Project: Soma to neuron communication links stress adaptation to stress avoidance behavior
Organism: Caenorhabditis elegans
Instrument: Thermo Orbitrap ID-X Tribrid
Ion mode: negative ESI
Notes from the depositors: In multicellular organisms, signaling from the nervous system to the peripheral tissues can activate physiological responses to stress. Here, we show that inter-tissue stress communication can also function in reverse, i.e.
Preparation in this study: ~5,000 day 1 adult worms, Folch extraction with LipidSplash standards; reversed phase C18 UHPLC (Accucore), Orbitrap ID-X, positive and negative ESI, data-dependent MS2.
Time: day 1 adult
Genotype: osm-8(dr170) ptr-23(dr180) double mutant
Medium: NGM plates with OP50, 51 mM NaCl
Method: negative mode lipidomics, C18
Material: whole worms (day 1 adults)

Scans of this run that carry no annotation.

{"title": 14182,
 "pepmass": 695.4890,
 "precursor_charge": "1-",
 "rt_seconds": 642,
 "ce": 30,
 "mz_array": [430.112, 308.502, 306.421, 277.507, 275.587, 221.887, 169.708, 122.831, 94.611, 82.644, 80.679],
 "intensity_array": [7558, 9999, 7109, 7348, 7050, 9198, 8520, 8305, 7651, 6655, 8197]}

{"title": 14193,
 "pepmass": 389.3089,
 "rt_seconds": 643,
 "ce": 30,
 "mz_array": [329.159, 217.276, 87.009, 59.014],
 "intensity_array": [694, 532, 696, 9999]}

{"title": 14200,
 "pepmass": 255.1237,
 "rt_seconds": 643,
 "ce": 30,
 "mz_array": [255.123, 112.090],
 "intensity_array": [9999, 3648]}

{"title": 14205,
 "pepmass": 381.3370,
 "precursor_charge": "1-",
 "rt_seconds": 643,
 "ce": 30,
 "mz_array": [381.335, 369.161, 121.030, 92.090, 92.035],
 "intensity_array": [9999, 1378, 1293, 1075, 1043]}

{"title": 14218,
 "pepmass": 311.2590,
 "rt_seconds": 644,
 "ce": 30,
 "mz_array": [311.261, 267.199, 229.779, 58.993],
 "intensity_array": [9999, 2944, 2976, 3342]}

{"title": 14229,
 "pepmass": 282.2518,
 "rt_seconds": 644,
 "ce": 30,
 "mz_array": [282.252, 106.912, 85.894, 82.094],
 "intensity_array": [9999, 705, 759, 729]}

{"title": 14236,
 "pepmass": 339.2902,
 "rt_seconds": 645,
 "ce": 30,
 "mz_array": [82.002, 58.945],
 "intensity_array": [9999, 9391]}

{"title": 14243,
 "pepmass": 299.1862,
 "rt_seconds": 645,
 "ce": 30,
 "mz_array": [299.189, 227.117, 97.066, 87.009, 59.014],
 "intensity_array": [9999, 2451, 4028, 7514, 4733]}

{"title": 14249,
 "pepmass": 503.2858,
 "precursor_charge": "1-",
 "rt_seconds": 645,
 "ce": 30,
 "mz_array": [244.014, 95.088, 87.009, 69.918, 59.014],
 "intensity_array": [3537, 4084, 4311, 3288, 9999]}

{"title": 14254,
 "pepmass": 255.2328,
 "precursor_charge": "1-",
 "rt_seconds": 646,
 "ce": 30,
 "mz_array": [255.232, 87.009],
 "intensity_array": [9999, 82]}

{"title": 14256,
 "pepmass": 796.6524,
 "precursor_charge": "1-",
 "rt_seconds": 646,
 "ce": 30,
 "mz_array": [723.618, 722.617, 168.043],
 "intensity_array": [1171, 9999, 2369]}

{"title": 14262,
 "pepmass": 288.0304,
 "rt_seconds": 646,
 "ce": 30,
 "mz_array": [228.980, 227.973, 203.972, 196.890, 185.963, 59.014],
 "intensity_array": [312, 1097, 1210, 201, 535, 9999]}

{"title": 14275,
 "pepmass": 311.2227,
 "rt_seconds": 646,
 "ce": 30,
 "mz_array": [311.227, 267.197, 223.207, 192.787],
 "intensity_array": [9999, 2751, 3984, 2441]}

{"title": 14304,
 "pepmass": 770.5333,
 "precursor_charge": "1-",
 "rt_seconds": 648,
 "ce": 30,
 "mz_array": [770.534, 488.281, 282.253, 281.249, 117.097],
 "intensity_array": [1854, 251, 433, 9999, 215]}

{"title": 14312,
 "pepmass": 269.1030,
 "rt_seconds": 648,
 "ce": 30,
 "mz_array": [66.046],
 "intensity_array": [9999]}

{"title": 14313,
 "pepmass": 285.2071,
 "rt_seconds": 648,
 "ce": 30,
 "mz_array": [285.207, 59.014],
 "intensity_array": [9999, 8354]}

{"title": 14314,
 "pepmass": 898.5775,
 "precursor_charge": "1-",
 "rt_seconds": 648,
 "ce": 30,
 "mz_array": [807.724, 667.677, 253.218, 234.767, 141.017],
 "intensity_array": [608, 619, 636, 513, 9999]}

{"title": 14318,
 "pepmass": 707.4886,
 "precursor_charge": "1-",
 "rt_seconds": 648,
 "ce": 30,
 "mz_array": [289.908, 156.544, 153.317, 149.812, 124.245, 104.580, 95.685, 74.244],
 "intensity_array": [9882, 9643, 9999, 8930, 8715, 9164, 8710, 8935]}

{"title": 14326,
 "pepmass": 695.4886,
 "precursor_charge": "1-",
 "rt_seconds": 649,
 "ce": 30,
 "mz_array": [385.897, 240.927, 211.618, 182.276, 79.084, 76.821],
 "intensity_array": [9999, 8158, 8695, 8324, 8837, 8422]}

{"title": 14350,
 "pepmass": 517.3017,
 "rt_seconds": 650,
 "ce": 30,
 "mz_array": [373.731, 333.379, 188.777, 113.061, 97.066, 59.014],
 "intensity_array": [3745, 3745, 3889, 4331, 3762, 9999]}

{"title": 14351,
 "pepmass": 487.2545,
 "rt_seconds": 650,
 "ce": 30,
 "mz_array": [147.181, 139.931, 62.919, 59.014],
 "intensity_array": [4619, 3593, 3501, 9999]}

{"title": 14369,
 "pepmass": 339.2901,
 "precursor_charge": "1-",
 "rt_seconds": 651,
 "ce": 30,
 "mz_array": [339.288, 123.081, 63.903],
 "intensity_array": [9999, 860, 797]}

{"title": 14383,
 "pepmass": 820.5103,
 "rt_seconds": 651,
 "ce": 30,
 "mz_array": [817.183, 738.515, 582.127, 306.254, 305.251, 301.217, 282.253, 281.249, 277.217, 255.226, 253.220],
 "intensity_array": [1766, 3332, 1739, 7909, 7021, 3034, 2546, 5746, 9999, 2265, 2198]}

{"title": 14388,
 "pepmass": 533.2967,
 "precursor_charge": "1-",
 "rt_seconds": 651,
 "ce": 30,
 "mz_array": [341.600, 251.542, 194.221, 112.783, 77.898, 63.706, 59.014, 58.168],
 "intensity_array": [4860, 5829, 6039, 5473, 5375, 5478, 9999, 5781]}

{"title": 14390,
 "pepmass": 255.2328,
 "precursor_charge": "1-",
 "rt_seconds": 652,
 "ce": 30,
 "mz_array": [255.232, 87.009],
 "intensity_array": [9999, 73]}

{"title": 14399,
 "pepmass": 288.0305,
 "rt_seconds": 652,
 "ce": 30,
 "mz_array": [228.980, 227.974, 203.973, 185.962, 151.110, 59.014],
 "intensity_array": [301, 1362, 1326, 470, 225, 9999]}

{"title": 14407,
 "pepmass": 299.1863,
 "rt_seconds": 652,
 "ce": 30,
 "mz_array": [299.189, 281.212, 217.003, 130.945, 97.066, 95.051, 87.009, 59.014, 57.034],
 "intensity_array": [9999, 4683, 2573, 2491, 2335, 2708, 6679, 6065, 2726]}

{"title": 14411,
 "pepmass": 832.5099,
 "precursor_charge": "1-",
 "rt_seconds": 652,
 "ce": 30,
 "mz_array": [792.035, 750.507, 643.434, 466.296, 434.467, 302.221, 301.217, 269.281, 269.248, 257.227, 213.114, 140.011],
 "intensity_array": [382, 3110, 367, 1343, 370, 880, 9999, 498, 5400, 2046, 455, 551]}

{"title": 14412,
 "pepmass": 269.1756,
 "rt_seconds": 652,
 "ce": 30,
 "mz_array": [269.177, 72.993],
 "intensity_array": [9999, 5271]}

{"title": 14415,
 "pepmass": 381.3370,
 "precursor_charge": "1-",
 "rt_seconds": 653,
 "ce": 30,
 "mz_array": [381.340, 336.883, 297.098, 158.984, 61.964],
 "intensity_array": [9999, 1108, 1289, 1026, 1099]}

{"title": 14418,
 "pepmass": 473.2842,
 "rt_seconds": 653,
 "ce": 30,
 "mz_array": [473.283, 456.740, 413.228, 280.713, 113.868, 99.046, 87.009, 59.014, 53.074],
 "intensity_array": [9999, 515, 655, 599, 580, 943, 633, 2053, 546]}

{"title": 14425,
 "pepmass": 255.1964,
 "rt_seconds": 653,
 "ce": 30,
 "mz_array": [255.197, 87.008],
 "intensity_array": [9999, 709]}

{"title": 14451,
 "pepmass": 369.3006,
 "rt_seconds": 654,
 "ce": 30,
 "mz_array": [296.714, 242.149, 205.078, 99.010, 59.014],
 "intensity_array": [7729, 7701, 9498, 6841, 9999]}

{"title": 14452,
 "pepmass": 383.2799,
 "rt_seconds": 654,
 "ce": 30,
 "mz_array": [383.283, 187.240, 87.009, 64.912],
 "intensity_array": [9999, 3254, 3305, 3073]}

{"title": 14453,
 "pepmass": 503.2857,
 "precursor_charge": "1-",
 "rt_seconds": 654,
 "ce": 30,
 "mz_array": [114.840, 87.009, 86.931, 62.070, 59.014, 54.944],
 "intensity_array": [3444, 4531, 3852, 3894, 9999, 3557]}

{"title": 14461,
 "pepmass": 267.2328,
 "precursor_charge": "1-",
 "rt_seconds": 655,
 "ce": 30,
 "mz_array": [267.233, 105.282, 99.980, 70.791, 50.595],
 "intensity_array": [9999, 457, 459, 476, 518]}

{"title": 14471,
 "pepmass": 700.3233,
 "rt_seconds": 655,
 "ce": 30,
 "mz_array": [651.173, 584.289, 328.930, 312.292, 282.736, 282.254, 281.249, 279.233, 269.250, 268.237, 267.233, 265.217, 255.233, 253.218, 251.201, 217.175, 161.056],
 "intensity_array": [1454, 1229, 1516, 2632, 1268, 2341, 7997, 2973, 3733, 1695, 9999, 9965, 3859, 5312, 8036, 1428, 1473]}

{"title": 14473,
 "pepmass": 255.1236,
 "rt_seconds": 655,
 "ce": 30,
 "mz_array": [255.260, 255.232, 255.197, 255.161, 255.125],
 "intensity_array": [145, 9999, 1383, 104, 98]}

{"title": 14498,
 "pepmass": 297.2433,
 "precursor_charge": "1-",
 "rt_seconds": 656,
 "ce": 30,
 "mz_array": [297.243, 87.009],
 "intensity_array": [9999, 358]}

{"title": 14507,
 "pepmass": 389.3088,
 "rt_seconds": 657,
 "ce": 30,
 "mz_array": [246.412, 181.229, 123.248, 87.008, 59.549, 59.014],
 "intensity_array": [628, 565, 558, 865, 566, 9999]}

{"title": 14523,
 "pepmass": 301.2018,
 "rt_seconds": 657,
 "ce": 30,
 "mz_array": [99.045, 87.009, 72.924, 59.014],
 "intensity_array": [2895, 2944, 2151, 9999]}

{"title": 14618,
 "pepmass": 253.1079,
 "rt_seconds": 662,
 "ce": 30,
 "mz_array": [209.154, 129.961, 77.002],
 "intensity_array": [9999, 1326, 1228]}

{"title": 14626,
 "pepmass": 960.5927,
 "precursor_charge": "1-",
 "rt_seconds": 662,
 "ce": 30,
 "mz_array": [502.918, 301.218, 164.212, 141.017],
 "intensity_array": [394, 644, 482, 9999]}

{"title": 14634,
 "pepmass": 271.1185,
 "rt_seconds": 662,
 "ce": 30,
 "mz_array": [271.121, 225.189, 213.150, 105.029, 87.009, 59.014],
 "intensity_array": [9999, 2888, 2629, 2075, 3315, 2253]}

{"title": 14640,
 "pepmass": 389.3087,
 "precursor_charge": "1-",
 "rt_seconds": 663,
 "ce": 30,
 "mz_array": [124.478, 117.600, 95.093, 89.813, 67.856, 59.014, 50.775],
 "intensity_array": [639, 815, 633, 545, 561, 9999, 567]}

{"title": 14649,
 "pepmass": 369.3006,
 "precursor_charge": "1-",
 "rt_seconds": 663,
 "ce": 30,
 "mz_array": [369.305, 114.264, 87.575, 78.335, 60.037],
 "intensity_array": [9999, 2258, 2368, 2040, 2074]}

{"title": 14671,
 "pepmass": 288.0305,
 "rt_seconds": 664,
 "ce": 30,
 "mz_array": [228.980, 227.972, 203.974, 185.963, 59.014],
 "intensity_array": [418, 1148, 1039, 634, 9999]}

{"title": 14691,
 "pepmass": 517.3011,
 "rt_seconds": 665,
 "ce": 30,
 "mz_array": [113.061, 113.004, 111.044, 59.014],
 "intensity_array": [2812, 2732, 2717, 9999]}

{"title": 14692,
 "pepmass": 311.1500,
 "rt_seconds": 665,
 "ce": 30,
 "mz_array": [267.200, 223.207, 95.977, 70.894],
 "intensity_array": [4668, 9999, 4106, 4341]}

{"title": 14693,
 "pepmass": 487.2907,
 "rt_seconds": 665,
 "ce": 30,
 "mz_array": [379.314, 221.221, 97.066, 95.987, 59.047, 59.014],
 "intensity_array": [3842, 3471, 4206, 3208, 3496, 9999]}

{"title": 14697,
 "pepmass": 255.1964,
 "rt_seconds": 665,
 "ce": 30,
 "mz_array": [255.197, 203.813],
 "intensity_array": [9999, 465]}
